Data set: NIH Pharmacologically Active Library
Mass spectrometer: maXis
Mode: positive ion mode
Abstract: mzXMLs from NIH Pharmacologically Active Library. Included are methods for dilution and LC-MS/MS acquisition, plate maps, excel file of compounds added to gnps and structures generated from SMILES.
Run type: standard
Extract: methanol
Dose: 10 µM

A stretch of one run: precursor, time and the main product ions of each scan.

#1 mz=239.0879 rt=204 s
strong (>30%): 117.0690 115.0565
medium (5-30%): 226.0246 224.0271 204.0254 178.1339 170.0511 165.8954 158.9681 152.9851 152.9408 136.9144 118.9644 118.0695 116.0646 102.0438 101.9514 91.0554

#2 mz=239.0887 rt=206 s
strong (>30%): 117.0682 115.0536
medium (5-30%): 226.0237 168.9292 157.9859 123.0742 116.9692 116.0604 115.0804 91.0497 59.0124

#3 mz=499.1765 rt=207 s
strong (>30%): 262.0835 261.0850
medium (5-30%): 460.3054 406.8188 380.2187 377.2555 333.8529 263.0870 260.9805 260.3250 245.0108 236.0654 228.0911 201.0710 200.0682 190.8410 166.1622 155.0328

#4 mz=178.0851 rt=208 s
strong (>30%): 117.0686 115.0528
medium (5-30%): 118.0712 116.9325 116.0581 99.9718 92.0652 91.9327 91.0543 88.8690 64.0369
weak (<5%): 119.1034 116.8852

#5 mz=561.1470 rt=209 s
strong (>30%): 559.3928 374.0188 321.1345 298.0497 261.0801 252.0454 237.0342 178.0941 161.0199
medium (5-30%): 341.0702 325.1637 323.1426 320.0908 280.0533 227.0521 209.0569 194.0049 191.0406

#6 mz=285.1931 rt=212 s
strong (>30%): 241.1626 240.1744 227.1389 212.1405 199.1393 198.1268 197.1250 196.1056 195.1042 185.1198 184.1153 173.0515 144.0834 131.0057 108.9944
medium (5-30%): 268.1574 210.1269 186.9155

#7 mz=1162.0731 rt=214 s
strong (>30%): 241.0654
medium (5-30%): 806.5880 800.2749 754.6444 738.6875 674.8988 525.7565 416.9818 367.2709 242.0758 241.1355 240.7919 239.0870 186.0838 166.1596 137.1800 92.0320 81.8944

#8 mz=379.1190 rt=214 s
strong (>30%): 361.1110
medium (5-30%): 319.1051 305.0555 301.0916 280.0695 279.0046 278.8949 271.1023 259.1219 246.0430 233.0900 202.1091 186.9564 176.9378 156.9668 123.1227 115.0397 92.0587

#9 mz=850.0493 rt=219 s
strong (>30%): 808.9916 807.9951 724.7106
medium (5-30%): 809.9850 691.8446 630.6628 610.0507 599.9608 597.7592 563.9633 526.5232 523.9659 509.8593 456.8396 441.8329 439.9940 299.9148 144.8681

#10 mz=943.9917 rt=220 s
strong (>30%): 943.9875 829.9759 787.0078 772.4576 542.1564 498.4855
medium (5-30%): 800.5277 720.0616 653.8343 623.1426 584.9764 581.1891 558.7758 436.9223 393.8362 384.8428 381.0336 338.9999

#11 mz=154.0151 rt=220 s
strong (>30%): 154.0156 137.0634 109.0213 99.0109 98.9984 95.0444
medium (5-30%): 124.1584

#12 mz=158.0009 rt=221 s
strong (>30%): 154.0602 143.0722 141.0558 106.9592 100.9909

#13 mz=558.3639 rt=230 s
strong (>30%): 558.3689 457.2773 320.1616 152.1442
medium (5-30%): 458.2797 373.2759 367.2726 303.1370 302.1595 257.1232 233.1202 217.1043 172.0841 164.1424 164.1054 136.9818 129.0606 73.0831

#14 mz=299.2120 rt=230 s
strong (>30%): 254.1842 219.1001 212.1408 210.1284 199.1293 198.1244 185.1194 184.1109 180.8269 178.9609 158.9378 154.0627 121.0410 96.8948 50.0101
medium (5-30%): 186.1434 169.0816 101.9352

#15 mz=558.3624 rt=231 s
strong (>30%): 558.3585 458.2759 457.2774 320.1556 303.1337
medium (5-30%): 528.5116 402.3144 358.9231 321.1656 307.9334 302.1543 261.1234 250.9246 244.0980 189.1233 146.0953 141.9673 103.0596

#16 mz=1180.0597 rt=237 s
strong (>30%): 259.0549
medium (5-30%): 1013.8961 953.8994 945.0055 943.9825 942.8970 913.6143 802.7034 551.8298 385.1594 277.0869 277.0656 261.0836 260.0647 259.8978 258.8560 258.1168 80.0764

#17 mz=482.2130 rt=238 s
strong (>30%): 482.2136 362.1921 321.1300
medium (5-30%): 462.8537 455.3479 383.8949 360.1537 340.0344 338.8902 337.1740 336.9438 289.0066 268.8719 239.0870 214.1071 184.0704 172.0477 45.9979

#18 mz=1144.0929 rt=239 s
strong (>30%): 943.9976 223.0919
medium (5-30%): 944.9580 928.7712 868.4818 826.7399 789.4393 789.3610 743.8030 675.8092 653.7280 567.4241 548.8882 266.0465 259.0515 224.0962 93.9976 72.0793

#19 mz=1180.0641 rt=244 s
strong (>30%): 259.0579
medium (5-30%): 943.9806 882.1606 826.3218 818.4052 805.2766 763.2087 668.1830 665.8903 399.3021 337.1007 277.0629 276.9073 260.0597 258.9520 258.9040 151.1099 107.1013

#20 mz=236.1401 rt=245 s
strong (>30%): 143.1222 142.1209
medium (5-30%): 216.9310 204.1788 194.9040 138.0438 136.0532 125.1183 124.1111 104.9494 54.9148
weak (<5%): 120.9459

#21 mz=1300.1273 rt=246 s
strong (>30%): 380.1264 379.1199 361.1058
medium (5-30%): 1142.8269 1120.6638 1072.5189 997.9309 941.5829 922.0214 845.1772 841.7552 697.8098 693.1434 381.1358 362.1247 173.0541 134.9997 133.9817

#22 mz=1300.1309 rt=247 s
strong (>30%): 379.1230
medium (5-30%): 985.3768 943.6791 922.7511 838.1039 799.5821 756.8655 746.7911 687.0835 623.4509 492.1335 380.1230 361.1121 329.1740 326.8382 321.0991 266.2801 151.1344

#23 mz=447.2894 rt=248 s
strong (>30%): 447.2867
medium (5-30%): 387.7732 378.8380 374.8930 374.0034 369.8846 358.0529 349.1974 343.1059 341.2345 324.2240 294.8797 282.0749 202.1109 200.9383 190.9069 188.9292 183.2250

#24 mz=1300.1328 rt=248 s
strong (>30%): 380.1260 379.1230
medium (5-30%): 1121.8042 945.5331 904.8940 743.7378 678.0048 381.1244 378.8419 361.1150 361.1096 330.1210 274.8247 271.1056 179.0222 166.8530 154.9584 60.0906

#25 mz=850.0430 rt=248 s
strong (>30%): 810.9691 808.0299 807.9848 807.8376 736.7467 734.7114 675.9870 656.0046 642.0958 629.7887 545.0015 533.8838 391.0567 383.9534 370.9763 330.2512 237.9681 120.9854

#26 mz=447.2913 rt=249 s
strong (>30%): 447.2886
medium (5-30%): 444.9556 439.9609 365.0886 358.6595 356.7059 354.3640 338.8683 333.8673 313.1880 295.1840 281.0930 280.0262 279.0911 272.0929 246.8742 199.0889 123.1117

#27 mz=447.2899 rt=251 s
strong (>30%): 447.2905
medium (5-30%): 439.8937 391.7771 359.2362 336.3775 335.2723 299.1363 290.9722 279.1141 253.1460 225.1395 213.8845 205.9145 102.0920
weak (<5%): 214.0737 188.0273

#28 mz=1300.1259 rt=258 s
strong (>30%): 380.1247 379.1218
medium (5-30%): 1218.0388 1010.1336 922.0201 696.6844 379.0679 362.1207 361.1609 361.1140 341.0182 317.9608 300.9702 234.1527 193.0798 107.9639
weak (<5%): 770.8259 650.7736

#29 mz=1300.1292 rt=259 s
strong (>30%): 379.1222
medium (5-30%): 922.0095 885.6627 453.9551 381.1293 380.1240 361.1123 299.0568
weak (<5%): 989.8166 950.1825 820.3640 806.3661 708.8887 364.8179 362.1257 341.0843 292.0049 283.1853

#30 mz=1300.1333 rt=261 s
strong (>30%): 379.1228
medium (5-30%): 380.1241 362.1124 361.1126
weak (<5%): 877.3072 663.9343 632.8635 540.7574 381.1352 379.9657 379.0119 364.2214 341.0917 340.7830 335.6840 331.8985 296.0618 174.1581
